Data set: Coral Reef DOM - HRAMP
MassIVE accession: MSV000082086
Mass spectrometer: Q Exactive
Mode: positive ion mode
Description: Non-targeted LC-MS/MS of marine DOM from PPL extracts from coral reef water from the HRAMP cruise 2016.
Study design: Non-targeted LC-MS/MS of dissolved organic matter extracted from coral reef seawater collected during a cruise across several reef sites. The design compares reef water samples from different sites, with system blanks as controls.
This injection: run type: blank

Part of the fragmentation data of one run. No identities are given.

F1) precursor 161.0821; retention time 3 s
79.0292; I=11 | 92.0496; I=8 | 93.0448; I=46 | 95.0604; I=15 | 96.0444; I=20 | 105.0700; I=4 | 107.0602; I=4 | 108.0555; I=6 | 111.0550; I=7 | 119.0604; I=14 | 120.0556; I=76 | 121.0635; I=18 | 134.0713; I=15 | 136.0504; I=4 | 161.0821; I=100

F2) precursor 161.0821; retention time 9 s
79.0293; I=9 | 92.0495; I=7 | 93.0449; I=52 | 95.0606; I=13 | 96.0444; I=19 | 105.0698; I=6 | 107.0603; I=6 | 108.0556; I=6 | 111.0553; I=8 | 119.0606; I=16 | 120.0556; I=75 | 121.0635; I=23 | 134.0710; I=15 | 136.0502; I=4 | 161.0822; I=100

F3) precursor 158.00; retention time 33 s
78.9972; I=9 | 97.0077; I=33 | 106.9920; I=46 | 125.0025; I=100

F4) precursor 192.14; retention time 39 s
105.0699; I=16 | 119.0492; I=3 | 133.0648; I=67 | 192.1383; I=100

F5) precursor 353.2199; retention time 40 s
124.0870; I=15 | 148.0869; I=14 | 230.1401; I=100

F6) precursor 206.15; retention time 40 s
91.0540; I=4 | 105.0700; I=4 | 119.0855; I=20 | 147.0805; I=100 | 206.1540; I=79

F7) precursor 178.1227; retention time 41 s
91.0542; I=12 | 119.0492; I=41 | 178.1226; I=100

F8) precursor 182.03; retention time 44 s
105.9631; I=7 | 112.9666; I=7 | 116.9661; I=13 | 130.9822; I=15 | 144.9974; I=9 | 156.9975; I=6 | 158.9724; I=4 | 159.0132; I=100

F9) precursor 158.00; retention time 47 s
84.9598; I=100 | 97.0077; I=6 | 102.9703; I=21 | 106.9920; I=8 | 120.9809; I=7 | 125.0025; I=17

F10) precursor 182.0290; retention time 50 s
105.9348; I=5 | 116.9662; I=13 | 123.9454; I=5 | 130.9818; I=13 | 144.9975; I=10 | 149.9611; I=5 | 156.9976; I=6 | 159.0132; I=100

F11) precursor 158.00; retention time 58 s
78.9972; I=9 | 97.0077; I=35 | 106.9920; I=47 | 125.0025; I=100

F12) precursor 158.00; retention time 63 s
78.9972; I=9 | 97.0076; I=31 | 106.9919; I=45 | 125.0025; I=100

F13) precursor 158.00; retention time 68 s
78.9972; I=9 | 97.0077; I=34 | 106.9920; I=47 | 125.0026; I=100

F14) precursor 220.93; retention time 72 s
90.9767; I=100 | 174.9850; I=17 | 198.0009; I=11

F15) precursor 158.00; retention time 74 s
78.9972; I=9 | 97.0077; I=33 | 106.9920; I=46 | 125.0026; I=100

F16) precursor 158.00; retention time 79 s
78.9972; I=10 | 97.0077; I=36 | 106.9920; I=47 | 125.0026; I=100

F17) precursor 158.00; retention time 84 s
78.9972; I=9 | 97.0076; I=34 | 106.9920; I=46 | 125.0025; I=100

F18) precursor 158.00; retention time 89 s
78.9972; I=9 | 97.0077; I=34 | 106.9919; I=48 | 125.0025; I=100

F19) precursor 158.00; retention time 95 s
78.9972; I=8 | 97.0077; I=36 | 106.9920; I=46 | 125.0025; I=100

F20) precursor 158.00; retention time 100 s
78.9972; I=9 | 97.0076; I=34 | 106.9919; I=47 | 125.0025; I=100

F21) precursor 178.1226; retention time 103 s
91.0542; I=11 | 119.0492; I=40 | 178.1227; I=100

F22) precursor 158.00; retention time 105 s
78.9972; I=9 | 97.0077; I=36 | 106.9920; I=45 | 125.0026; I=100

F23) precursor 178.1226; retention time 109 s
91.0543; I=10 | 119.0492; I=40 | 178.1227; I=100

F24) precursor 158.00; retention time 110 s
78.9972; I=9 | 97.0077; I=35 | 106.9920; I=45 | 125.0026; I=100

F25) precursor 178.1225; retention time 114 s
91.0542; I=12 | 119.0492; I=42 | 178.1227; I=100

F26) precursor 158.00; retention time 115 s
78.9972; I=8 | 97.0077; I=35 | 106.9920; I=45 | 125.0025; I=100

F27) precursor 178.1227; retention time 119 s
91.0543; I=11 | 119.0493; I=42 | 178.1228; I=100

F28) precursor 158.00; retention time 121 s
78.9973; I=9 | 97.0077; I=35 | 106.9920; I=48 | 125.0026; I=100

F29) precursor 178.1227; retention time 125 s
91.0543; I=12 | 119.0492; I=42 | 178.1227; I=100

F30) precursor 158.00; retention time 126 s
78.9972; I=9 | 97.0077; I=35 | 106.9920; I=46 | 125.0026; I=100
